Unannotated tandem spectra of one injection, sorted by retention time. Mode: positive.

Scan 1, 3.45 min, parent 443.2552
{"mz_array": [443.2544,441.2513,425.2741,424.2238,423.2964,423.1645,419.2788,405.1830,386.1675,295.2010,295.1268,285.1237,265.1235,229.1494,211.1445,206.1187,176.0950,151.1081,141.0706,130.1192,120.0809,84.0768], "intensity_array": [999,263,176,120,122,134,125,125,132,386,110,129,115,139,113,404,110,120,134,172,120,110]}

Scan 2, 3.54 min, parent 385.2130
{"mz_array": [385.2176,383.2387,383.1991,367.2086,351.2152,347.1822,307.1949,261.0925,260.1418,237.1622,225.0839,220.1315,217.0979,200.0729,173.0935,161.0907,146.0647,144.0828,121.0614,120.0783,118.0659,86.0950], "intensity_array": [999,251,418,299,160,306,185,164,205,634,171,637,275,195,174,191,174,164,191,167,219,296]}

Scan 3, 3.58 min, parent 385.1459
{"mz_array": [385.1481,383.2470,383.2102,382.1859,378.1987,367.2188,366.1848,329.1717,319.2047,311.1678,292.1373,283.1761,269.1605,267.2028,255.1440,253.1514,253.1003,227.0840,204.0623,193.0867,173.0977,135.0824], "intensity_array": [999,73,347,45,43,44,51,74,47,53,45,53,49,65,49,42,63,143,43,44,50,63]}

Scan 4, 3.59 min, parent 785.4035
{"mz_array": [785.4004,783.3529,782.4047,767.3917,688.3469,621.2725,574.2985,573.2840,498.2275,438.2061,437.2096,413.1663,396.1431,387.2040,387.1588,317.0824,289.1352,288.1392,213.1228,191.1194,190.1236,132.0825], "intensity_array": [999,76,84,98,76,85,95,444,88,74,266,125,80,579,84,76,99,208,180,106,77,399]}

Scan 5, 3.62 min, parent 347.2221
{"mz_array": [347.2273,345.6991,345.2229,331.1819,329.2134,313.2407,311.2040,235.0898,234.1630,234.1056,230.1541,202.1569,201.0581,183.0613,171.1136,163.0941,159.1122,145.0990,136.0765,133.0994,129.1002,121.1042], "intensity_array": [949,411,631,482,999,404,786,390,326,326,510,319,305,340,361,347,340,319,326,333,425,531]}

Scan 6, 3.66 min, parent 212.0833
{"mz_array": [212.0834,203.0771,201.0989,193.1720,193.1410,193.0964,191.0646,189.1279,181.0914,179.1474,176.0833,174.1538,172.9524,167.1501,167.0101,165.1534,149.0520,147.0610,132.1749,127.0065,121.0626,111.0186], "intensity_array": [999,53,52,37,27,33,27,30,26,24,30,25,27,24,28,129,42,39,25,25,42,34]}

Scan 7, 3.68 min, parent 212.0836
{"mz_array": [212.0854,205.0164,201.0908,199.0920,195.1234,193.1269,191.0749,190.1577,189.0425,188.1526,187.0137,173.0819,167.0293,166.1206,165.1519,164.1006,149.0585,148.0831,143.9931,141.0570,105.0324,78.0020], "intensity_array": [999,113,54,43,36,47,34,47,72,44,39,86,34,49,80,52,72,42,46,34,36,44]}

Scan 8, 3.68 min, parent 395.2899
{"mz_array": [395.2921,393.2706,393.2417,393.1996,387.2174,378.2839,377.2803,375.2654,375.2113,359.2712,359.1830,331.1916,330.1686,326.1904,288.1379,215.1038,213.1235,194.1144,169.0952,163.1091,143.0845,132.0855], "intensity_array": [999,174,350,157,183,164,409,109,126,350,122,113,122,111,124,115,115,120,120,105,113,153]}

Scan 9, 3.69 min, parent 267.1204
{"mz_array": [267.1166,265.1538,265.1048,246.1131,237.1768,234.0954,231.0758,222.1087,206.0945,203.1137,197.1617,192.0496,191.1037,176.1145,166.9785,157.1139,156.0782,152.0161,139.0705,122.0262,111.9838,98.9734], "intensity_array": [999,77,82,80,74,137,85,135,85,69,69,88,93,93,82,93,173,82,93,71,93,71]}

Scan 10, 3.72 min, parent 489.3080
{"mz_array": [487.3547,487.3104,487.2428,486.3248,474.2070,469.2841,453.2924,451.1928,374.2420,373.1735,310.6870,262.1618,261.1609,234.1743,233.1627,229.1597,166.0674,161.1299,145.0980,120.0784,116.0708,86.0946], "intensity_array": [174,245,181,313,142,137,129,145,715,152,131,150,999,150,747,308,131,155,147,297,260,418]}

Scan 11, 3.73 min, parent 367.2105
{"mz_array": [367.2077,365.2363,365.1908,349.2112,347.1851,342.6858,322.1814,321.8052,309.1528,251.1458,240.1135,212.0313,188.1045,174.0534,167.0728,132.0773,129.0529,121.0677,120.0799,116.0702,108.0581,95.0797], "intensity_array": [999,179,201,106,129,82,101,63,65,74,78,70,65,91,95,85,65,70,91,108,65,112]}

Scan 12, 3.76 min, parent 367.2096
{"mz_array": [367.2062,365.2559,365.1971,365.0988,355.1129,349.2773,348.1862,337.1954,329.2013,302.1492,289.1836,288.2079,284.0478,266.1475,257.8683,235.1340,195.1116,174.0562,167.1462,149.0575,137.0516,132.1007], "intensity_array": [999,103,434,83,72,74,122,93,105,70,70,89,74,70,81,81,79,91,70,83,118,93]}

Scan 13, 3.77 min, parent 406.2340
{"mz_array": [406.2363,404.2755,404.2087,387.2246,386.2810,386.2269,372.2609,371.2551,359.2275,353.2535,350.1754,344.1831,337.2418,241.1542,213.1568,197.1259,175.1117,171.0792,169.1309,147.1118,113.0636,109.0651], "intensity_array": [713,397,999,514,338,426,419,433,345,816,330,360,323,580,779,426,375,316,382,448,426,353]}

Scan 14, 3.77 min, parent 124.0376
{"mz_array": [124.0376,117.9585,113.9561,110.9454,79.0505], "intensity_array": [999,70,42,67,61]}

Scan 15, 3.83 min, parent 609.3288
{"mz_array": [609.3319,607.3000,607.2296,606.3677,606.3165,592.3384,591.3162,468.2436,467.2361,466.2300,438.2062,394.2208,360.1651,359.1597,344.1721,301.1652,299.1378,283.1340,185.1399,180.1026,136.0814,86.0951], "intensity_array": [785,81,81,114,87,100,506,165,506,999,85,110,97,336,198,78,82,78,98,92,88,85]}

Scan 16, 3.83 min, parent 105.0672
{"mz_array": [105.0685,77.0350], "intensity_array": [999,107]}

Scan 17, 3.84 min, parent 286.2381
{"mz_array": [286.2386,270.1341,268.2293,268.2036,267.1385,264.0757,264.0372,247.0918,223.0054,222.1897,209.0728,207.1729,182.1013,181.1707,179.0140,177.1268,149.0069,135.0765,133.0612,129.0677,129.0605,107.0498], "intensity_array": [999,59,209,68,67,55,85,50,140,76,74,49,65,54,96,64,51,82,50,56,53,68]}

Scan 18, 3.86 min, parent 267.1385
{"mz_array": [267.1389,261.1073,259.1893,250.1801,250.1233,249.1166,245.0510,229.1154,225.9815,225.0871,225.0424,170.0892,168.1014,156.0803,147.0803,139.1167,131.0035,121.0655,115.0850,109.0646,107.0480,90.0529], "intensity_array": [999,181,319,243,162,214,157,152,143,143,238,147,162,209,176,219,176,138,143,200,380,152]}

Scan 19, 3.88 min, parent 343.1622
{"mz_array": [343.1671,341.2107,325.2204,325.1681,321.1042,311.2108,309.1903,305.1660,297.1502,247.1113,236.0758,227.1361,224.1140,215.8534,215.0778,187.1436,187.1049,135.0874,134.0179,127.1168,119.0864,81.0672], "intensity_array": [999,160,98,72,80,90,72,70,90,84,100,96,72,76,100,76,74,76,86,86,72,70]}

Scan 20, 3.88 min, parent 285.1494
{"mz_array": [277.1634,270.0509,268.1654,267.1359,255.1490,243.1597,232.1830,229.0889,223.0073,193.0502,178.0961,173.0939,167.0819,160.0830,159.0792,156.0716,148.1102,147.0805,133.0668,131.0881,121.0797,107.0468], "intensity_array": [235,519,259,471,250,235,307,192,279,216,183,221,178,293,211,211,187,480,216,202,245,999]}

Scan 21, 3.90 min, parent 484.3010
{"mz_array": [484.3016,482.3213,482.2729,482.2290,481.3130,459.2685,445.2527,438.7321,438.2963,406.1634,381.2518,306.1111,281.1878,275.1543,169.0918,159.1181,156.0765,151.0754,146.0584,120.0839,110.0698,85.0292], "intensity_array": [999,49,40,24,27,20,26,20,36,19,19,24,20,20,20,31,112,28,26,21,35,22]}

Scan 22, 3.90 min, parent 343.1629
{"mz_array": [343.1643,341.2297,341.1089,335.1728,332.7146,332.2218,329.6530,316.1965,296.2314,291.1637,280.1808,248.1720,243.0840,161.1261,153.1317,144.0424,137.0468,131.0823,130.0607,120.0570,84.0770,82.0620], "intensity_array": [999,120,170,120,93,110,167,93,93,107,112,101,93,118,129,90,134,107,107,112,88,99]}

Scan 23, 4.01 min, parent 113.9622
{"mz_array": [113.9610,100.9423,90.9482], "intensity_array": [999,303,802]}

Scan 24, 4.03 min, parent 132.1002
{"mz_array": [132.1011,122.0184,120.0225,113.9611,101.0045,87.0993,86.0950], "intensity_array": [999,55,84,118,81,89,569]}

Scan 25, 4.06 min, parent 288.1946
{"mz_array": [288.1940,271.1794,271.1520,269.1985,268.0975,258.1975,244.1304,234.1063,230.1244,223.1279,212.0629,198.1122,189.1427,188.1450,184.1129,184.0744,171.0357,133.0930,128.1055,123.0176,105.0664,89.0187], "intensity_array": [999,83,61,68,55,57,57,64,121,55,59,61,77,178,55,59,92,62,55,53,55,57]}

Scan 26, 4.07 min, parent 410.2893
{"mz_array": [410.2903,408.2722,408.2385,408.1881,407.1761,401.7240,377.2436,375.2103,368.9567,364.1010,326.2717,271.1699,234.1617,216.1009,212.1102,188.0747,183.0580,182.1133,177.0534,154.1522,116.0533,96.0423], "intensity_array": [999,134,84,91,57,95,60,74,53,67,54,74,67,67,53,52,61,52,71,60,52,100]}

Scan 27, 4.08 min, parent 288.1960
{"mz_array": [288.1929,274.1243,252.1362,251.1622,245.1588,244.1861,239.1079,231.0755,229.1366,217.0765,215.1168,211.1356,189.1477,188.1418,186.0945,184.0706,171.1078,151.1208,146.0578,120.0807,113.9660,105.0680], "intensity_array": [999,175,141,171,146,166,190,146,146,146,205,161,171,721,185,317,156,166,161,190,175,141]}

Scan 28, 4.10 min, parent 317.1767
{"mz_array": [317.1739,315.0869,302.8696,302.0430,300.1673,299.1638,281.8756,281.1581,274.0465,271.1631,221.1645,200.0426,189.1223,177.1263,177.0563,176.0887,174.0614,149.0622,138.0710,127.0366,121.0642,81.0661], "intensity_array": [718,337,230,999,298,320,213,230,842,337,196,191,264,281,258,196,298,269,191,202,253,303]}

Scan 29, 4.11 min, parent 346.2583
{"mz_array": [346.2592,344.2703,344.2143,344.1570,328.1509,327.2016,317.8503,309.2090,299.1625,297.1565,294.1144,293.2069,273.1088,257.1281,232.1538,173.1236,163.0666,160.1314,144.0877,132.0822,130.0614,95.0812], "intensity_array": [999,93,255,141,100,104,83,139,104,118,100,162,111,127,197,104,97,232,132,95,88,88]}

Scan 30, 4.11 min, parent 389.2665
{"mz_array": [387.2378,387.1741,387.1354,387.1042,371.2600,363.1542,357.0833,355.2506,353.2496,330.1854,276.1805,229.0890,215.1455,211.1359,205.1232,184.0762,149.0231,133.0599,120.0794,119.0836,104.0692,86.0926], "intensity_array": [999,601,367,741,999,367,312,437,562,359,351,336,343,445,460,297,500,328,289,593,546,507]}

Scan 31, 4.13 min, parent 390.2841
{"mz_array": [390.2846,388.2513,388.1912,388.0975,375.1433,373.2835,372.2597,372.1834,371.2502,371.1068,356.1851,353.2493,335.2397,311.1651,298.2061,276.1788,272.1371,205.1628,204.1584,186.1482,104.0679,95.0838], "intensity_array": [999,58,73,47,45,33,46,35,33,39,36,70,53,33,54,67,33,40,123,37,316,41]}

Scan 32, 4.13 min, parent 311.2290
{"mz_array": [311.2336,309.2087,308.9307,276.1245,275.2118,267.1693,266.2557,263.0851,253.1683,253.0884,230.1367,227.1460,222.1302,208.1008,206.0817,182.1519,167.1476,149.0914,123.0786,119.0863,109.1008,84.0781], "intensity_array": [999,226,189,200,258,542,316,457,258,542,189,205,189,216,221,473,216,268,258,195,263,547]}

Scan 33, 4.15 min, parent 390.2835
{"mz_array": [390.2841,388.2684,388.2386,388.1890,379.7107,373.7545,372.2683,371.2530,353.2458,299.1959,293.2235,276.1836,263.1772,262.0981,229.0539,211.0866,204.1544,183.1138,182.1249,125.0950,104.0679,86.0595], "intensity_array": [999,89,40,83,38,44,84,43,67,38,38,63,45,44,43,42,157,51,39,51,504,45]}

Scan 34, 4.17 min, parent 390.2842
{"mz_array": [390.2847,388.2733,388.1961,373.2219,372.2664,371.2607,371.1647,321.6893,285.1245,277.1830,276.1826,246.1444,204.1636,191.1472,168.0828,161.1273,158.1048,139.1153,131.0835,121.0988,104.0698,97.0066], "intensity_array": [999,81,60,76,79,69,65,48,51,52,131,60,86,53,50,57,60,68,64,59,423,47]}

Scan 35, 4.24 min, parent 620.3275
{"mz_array": [620.3271,618.3784,618.3279,617.3785,617.3237,617.2746,617.2394,577.3059,566.2419,559.2842,519.3737,502.3778,473.2774,472.2919,454.2739,453.3003,283.1035,277.1921,206.1158,184.0729,159.1109,136.0771], "intensity_array": [999,173,300,128,457,124,137,151,102,118,126,100,141,104,159,155,100,212,548,106,106,130]}

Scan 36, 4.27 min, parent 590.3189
{"mz_array": [590.3147,588.2978,587.3022,501.2805,470.2603,470.1812,469.2579,442.2709,425.2496,424.2598,345.1803,344.1701,343.1655,285.1600,277.1906,227.1171,207.1128,206.1167,173.1291,166.0841,122.0234,116.0686], "intensity_array": [830,170,70,85,553,73,111,233,77,227,999,300,233,92,385,70,71,469,70,205,128,74]}

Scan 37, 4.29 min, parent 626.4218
{"mz_array": [626.4231,624.3418,624.1577,623.3572,623.2939,611.3314,609.4123,609.3212,608.4040,513.3380,329.2136,298.2183,271.1713,228.1789,227.1740,216.1322,198.1246,194.0858,185.1286,183.1034,130.0805,86.0942], "intensity_array": [999,108,76,83,95,79,76,72,128,92,109,99,70,73,117,104,70,74,122,77,74,137]}

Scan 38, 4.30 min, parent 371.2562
{"mz_array": [354.2502,353.2476,353.1754,351.8297,351.1885,333.1717,326.1717,311.1987,304.1117,265.1908,253.1535,252.1857,240.1790,209.1346,177.1277,173.1260,165.0430,157.1012,131.0838,110.0661,109.0987,95.0844], "intensity_array": [999,975,377,311,320,401,311,352,360,336,352,500,393,434,573,377,320,336,336,598,401,344]}

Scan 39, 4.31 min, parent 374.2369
{"mz_array": [374.2368,372.2581,372.1887,359.9554,354.2512,336.2207,295.2091,279.2303,261.2184,225.1607,211.1447,201.1291,195.1420,173.1253,144.0946,143.0835,139.1116,135.1137,126.0896,123.1141,121.0987,95.0836], "intensity_array": [999,161,92,60,94,50,48,96,61,44,53,60,54,63,43,57,54,57,48,75,90,123]}

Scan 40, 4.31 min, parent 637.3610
{"mz_array": [637.3578,635.3243,635.2950,634.3638,593.3246,592.3199,591.3146,480.2028,469.2546,468.2448,467.2377,466.2319,438.1956,404.1461,387.1875,348.2118,344.1781,343.1760,301.1491,283.1419,194.0790,137.0547], "intensity_array": [742,104,86,107,82,139,542,72,128,170,553,999,96,63,68,71,88,143,81,69,67,67]}

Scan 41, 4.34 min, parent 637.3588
{"mz_array": [637.3638,635.3068,635.2291,620.2796,617.2810,617.2107,604.3226,593.3310,592.3320,591.3141,523.1667,511.1704,468.2456,467.2387,466.2364,344.1699,343.1649,339.1311,200.1388,187.1467,155.1163,136.0751], "intensity_array": [999,517,187,241,165,165,159,174,184,577,146,159,469,809,783,181,155,200,193,184,143,155]}

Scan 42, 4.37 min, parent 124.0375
{"mz_array": [124.0372,121.9650,113.9635,97.0731,96.0437], "intensity_array": [999,37,65,41,52]}

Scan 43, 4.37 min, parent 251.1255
{"mz_array": [251.1283,248.1100,241.1123,218.9933,210.0822,209.1433,208.9630,206.1583,198.0620,196.1044,193.1699,191.1259,181.0719,175.0239,160.0284,151.0916,147.1109,147.0794,139.1212,130.0880,126.0430,116.9826], "intensity_array": [999,81,81,92,99,134,109,78,155,88,78,162,78,71,117,78,141,78,180,78,88,78]}

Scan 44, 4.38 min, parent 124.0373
{"mz_array": [124.0382,113.9674,96.0392,84.9585], "intensity_array": [999,147,88,30]}

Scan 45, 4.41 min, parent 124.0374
{"mz_array": [124.0373,122.0118,116.0664], "intensity_array": [999,38,35]}

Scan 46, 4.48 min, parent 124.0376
{"mz_array": [124.0381,116.9616,114.9634,100.0357,90.9419,83.9276,82.0640], "intensity_array": [999,21,26,60,108,47,54]}

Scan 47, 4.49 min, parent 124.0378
{"mz_array": [124.0867,124.0372,123.9635,123.0792,123.0553], "intensity_array": [234,999,28,43,173]}

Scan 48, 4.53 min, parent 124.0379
{"mz_array": [124.0364,121.9560,113.9496,113.0108,109.0287,100.9402,97.0496,78.0324], "intensity_array": [999,49,32,61,66,32,58,53]}

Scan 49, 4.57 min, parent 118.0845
{"mz_array": [118.0857,110.4970,103.0212,100.0716], "intensity_array": [999,50,198,95]}

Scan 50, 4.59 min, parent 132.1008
{"mz_array": [132.0995,113.9578,113.9412,113.0326,90.9014,89.0132,86.0935], "intensity_array": [999,127,59,80,74,110,978]}

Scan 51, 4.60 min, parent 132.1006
{"mz_array": [132.0997,122.0174,113.9598,106.0709,86.0935], "intensity_array": [820,87,69,98,999]}

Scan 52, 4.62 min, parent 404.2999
{"mz_array": [389.2706,387.2547,386.2921,371.2601,368.2891,353.2479,349.6827,342.1845,336.2444,325.2582,316.1949,293.2554,258.1878,245.1536,222.0948,213.1658,189.1584,175.1114,161.1344,143.0855,121.0943,79.0526], "intensity_array": [835,272,375,999,399,567,206,225,291,370,202,225,202,300,202,225,220,277,295,211,220,239]}

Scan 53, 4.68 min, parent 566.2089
{"mz_array": [564.3469,563.3611,563.3156,549.2692,547.1898,545.1949,544.1982,543.1931,543.1229,526.1846,525.1844,463.2366,446.2303,445.2257,428.2199,427.2184,427.1593,410.2066,409.2029,371.2574,355.2612,353.2499], "intensity_array": [21,20,28,22,22,75,253,999,36,70,158,95,132,513,73,340,20,47,114,42,22,27]}

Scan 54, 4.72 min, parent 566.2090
{"mz_array": [564.2828,563.3604,546.2100,545.2085,544.1856,543.1927,528.2104,527.1993,525.1761,509.1829,465.2555,463.2348,447.2424,446.2260,445.2281,430.2426,429.2292,427.2168,412.2275,411.2200,409.2126,393.2094], "intensity_array": [114,129,242,999,109,651,125,797,118,93,112,113,472,172,490,123,411,414,112,533,120,223]}

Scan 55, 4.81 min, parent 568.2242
{"mz_array": [547.2154,546.2132,545.2092,530.2110,529.1991,528.2000,527.1989,510.1887,509.1875,466.2565,465.2520,448.2472,447.2417,431.2475,430.2324,429.2308,412.2235,411.2208,394.2135,393.2091,355.2574,199.1511], "intensity_array": [78,303,999,26,44,155,570,29,83,25,76,77,259,27,97,311,114,444,81,209,34,29]}

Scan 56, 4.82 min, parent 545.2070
{"mz_array": [545.2083,543.3300,543.2969,543.1718,542.3110,527.1909,517.2706,496.3675,491.1670,487.2192,430.2967,429.3044,429.2279,427.1861,411.2198,410.1955,409.1807,393.2171,373.2703,355.2661,325.1371,200.1093], "intensity_array": [999,138,240,161,147,541,127,95,93,106,168,174,333,152,324,102,233,143,134,392,100,109]}

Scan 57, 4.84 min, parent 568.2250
{"mz_array": [547.2107,546.2061,545.2078,545.0872,529.1956,528.2011,527.1985,527.1329,510.1922,509.1878,491.1826,465.2527,448.2460,447.2404,430.2387,429.2308,413.2617,412.2234,411.2205,394.2151,393.2102,355.2607], "intensity_array": [98,165,999,17,29,120,422,16,15,39,31,30,37,136,66,211,17,75,323,27,176,31]}

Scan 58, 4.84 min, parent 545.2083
{"mz_array": [545.2072,543.3391,543.1738,542.3605,542.3066,542.1574,528.1895,527.1879,465.2375,447.2393,429.3079,429.2358,427.1936,411.2867,411.2217,409.1930,393.2027,373.2853,356.2668,355.2669,184.0815,173.1288], "intensity_array": [999,207,329,127,230,162,257,450,183,122,207,344,209,220,339,170,180,135,132,403,132,132]}

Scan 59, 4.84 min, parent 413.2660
{"mz_array": [413.2689,411.7419,411.2925,404.7783,399.0514,394.2581,392.2098,381.3098,377.2210,363.2528,359.7069,355.7756,317.2260,300.1895,296.1875,293.0850,269.1039,236.0950,186.0925,186.0752,185.0983,105.0675], "intensity_array": [999,36,71,62,41,63,34,37,44,49,46,35,34,41,72,36,40,37,36,35,36,36]}

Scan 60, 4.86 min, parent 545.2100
{"mz_array": [545.2088,543.3333,543.2892,542.3145,529.1973,528.2055,527.3436,527.2022,526.3453,525.1589,465.2551,447.2406,429.3003,429.2270,412.2246,411.2203,407.1688,393.2005,373.2757,355.2650,184.0785,183.1116], "intensity_array": [999,282,284,151,149,120,146,345,165,144,130,175,223,412,202,300,125,154,229,282,159,125]}

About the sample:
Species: Mus musculus
Acquired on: maXis
Preparation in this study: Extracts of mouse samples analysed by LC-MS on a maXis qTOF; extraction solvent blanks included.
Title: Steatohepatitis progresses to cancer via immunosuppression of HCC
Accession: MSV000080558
